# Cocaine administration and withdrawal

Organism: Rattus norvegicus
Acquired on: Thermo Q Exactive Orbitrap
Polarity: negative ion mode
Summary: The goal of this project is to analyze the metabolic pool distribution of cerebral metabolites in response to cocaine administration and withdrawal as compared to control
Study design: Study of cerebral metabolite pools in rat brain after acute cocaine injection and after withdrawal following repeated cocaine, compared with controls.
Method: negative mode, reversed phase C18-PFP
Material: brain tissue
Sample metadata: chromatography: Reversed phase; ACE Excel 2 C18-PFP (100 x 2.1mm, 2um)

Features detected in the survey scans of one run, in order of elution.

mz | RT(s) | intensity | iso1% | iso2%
473.2 | 130 | 1.1e4 | - | -
836.2 | 130 | 9.0e3 | 58 | -
615.1 | 130 | 8.9e3 | 59 | -
746.0 | 130 | 7.5e3 | - | -
528.1 | 130 | 6.4e3 | - | -
702.7 | 130 | 6.3e3 | - | -
882.6 | 130 | 6.2e3 | - | -
159.1 | 130 | 6.2e3 | - | -
551.2 | 131 | 3.6e4 | - | -
301.2 | 131 | 2.1e4 | 30 | 20
445.1 | 131 | 1.9e4 | 30 | -
562.2 | 131 | 1.9e4 | - | -
783.4 | 131 | 1.4e4 | - | -
192.2 | 131 | 1.2e4 | - | -
777.1 | 131 | 9.3e3 | - | -
162.0 | 131 | 8.5e3 | - | -
975.0 | 131 | 8.3e3 | - | -
938.1 | 131 | 8.1e3 | - | -
769.6 | 131 | 8.0e3 | - | -
891.1 | 131 | 7.8e3 | - | -
905.0 | 131 | 7.3e3 | - | -
868.2 | 131 | 7.0e3 | - | -
949.4 | 131 | 6.9e3 | 53 | -
885.2 | 131 | 6.6e3 | 88 | -
328.3 | 131 | 6.6e3 | - | -
677.2 | 131 | 5.9e3 | - | -
673.2 | 131 | 5.9e3 | 37 | -
552.2 | 131 | 2.5e4 | 43 | -
724.1 | 131 | 2.1e4 | - | -
859.2 | 131 | 1.5e4 | 74 | -
631.1 | 131 | 1.3e4 | 63 | -
904.5 | 131 | 1.1e4 | - | -
330.1 | 131 | 1.1e4 | - | -
520.3 | 131 | 9.1e3 | - | -
655.2 | 131 | 8.7e3 | - | -
582.1 | 131 | 8.4e3 | - | -
464.1 | 131 | 7.7e3 | - | -
505.1 | 131 | 7.4e3 | - | -
527.1 | 131 | 7.3e3 | - | -
948.8 | 131 | 7.0e3 | - | -
656.2 | 131 | 6.4e3 | - | -
877.3 | 131 | 6.3e3 | 47 | -
383.3 | 131 | 6.1e3 | - | -
669.2 | 131 | 6.0e3 | - | -
671.1 | 131 | 5.9e3 | - | -
324.3 | 131 | 5.8e3 | - | -
458.1 | 132 | 1.6e4 | 38 | -
260.2 | 132 | 1.6e4 | - | -
926.5 | 132 | 8.1e3 | - | -
538.2 | 132 | 6.1e3 | 49 | -
265.1 | 132 | 6.0e3 | - | -
281.2 | 132 | 5.8e3 | - | -
420.2 | 132 | 1.7e4 | 30 | -
288.1 | 132 | 9.6e3 | - | -
728.2 | 132 | 5.9e3 | - | -
654.0 | 133 | 1.9e4 | - | -
297.1 | 133 | 1.8e4 | - | -
218.1 | 133 | 6.9e3 | - | -
378.1 | 133 | 9.2e3 | 36 | -
584.1 | 133 | 7.8e3 | 59 | -
396.2 | 133 | 7.7e3 | - | -
454.1 | 133 | 7.3e3 | - | -
719.2 | 133 | 6.1e3 | - | -
720.1 | 133 | 6.0e3 | 72 | -
737.3 | 133 | 5.8e3 | - | -
713.0 | 134 | 2.2e4 | 64 | 28
227.2 | 134 | 7.8e3 | - | -
461.2 | 134 | 7.5e3 | 49 | -
772.6 | 134 | 7.0e3 | 79 | -
608.1 | 134 | 1.2e4 | - | -
606.0 | 134 | 1.1e4 | 60 | -
358.1 | 135 | 2.7e4 | - | -
122.0 | 135 | 1.9e4 | - | -
717.0 | 135 | 1.3e4 | 48 | -
380.2 | 135 | 9.6e3 | - | -
739.1 | 135 | 8.3e3 | - | -
367.1 | 135 | 1.7e4 | - | -
782.6 | 135 | 1.4e4 | 47 | -
641.1 | 135 | 7.0e3 | - | -
455.1 | 136 | 2.3e4 | - | -
282.2 | 136 | 1.7e4 | - | -
192.0 | 136 | 1.2e4 | - | -
271.1 | 136 | 1.0e4 | - | -
521.3 | 136 | 9.7e3 | - | -
176.1 | 136 | 8.9e3 | - | -
172.1 | 136 | 8.1e3 | - | -
411.3 | 136 | 6.9e3 | - | -
705.1 | 136 | 6.7e3 | - | -
592.1 | 136 | 8.1e3 | 42 | -
900.3 | 136 | 5.8e3 | - | -
784.2 | 137 | 2.5e4 | 53 | 20
450.3 | 137 | 2.6e4 | 28 | 11
269.2 | 137 | 6.3e3 | - | -
862.6 | 138 | 1.3e4 | 43 | -
388.9 | 138 | 8.6e3 | - | -
384.3 | 138 | 7.7e3 | 29 | -
188.1 | 138 | 7.5e3 | - | -
827.0 | 138 | 9.3e3 | - | -
816.4 | 139 | 3.0e4 | 14 | -
815.4 | 139 | 2.7e4 | - | -
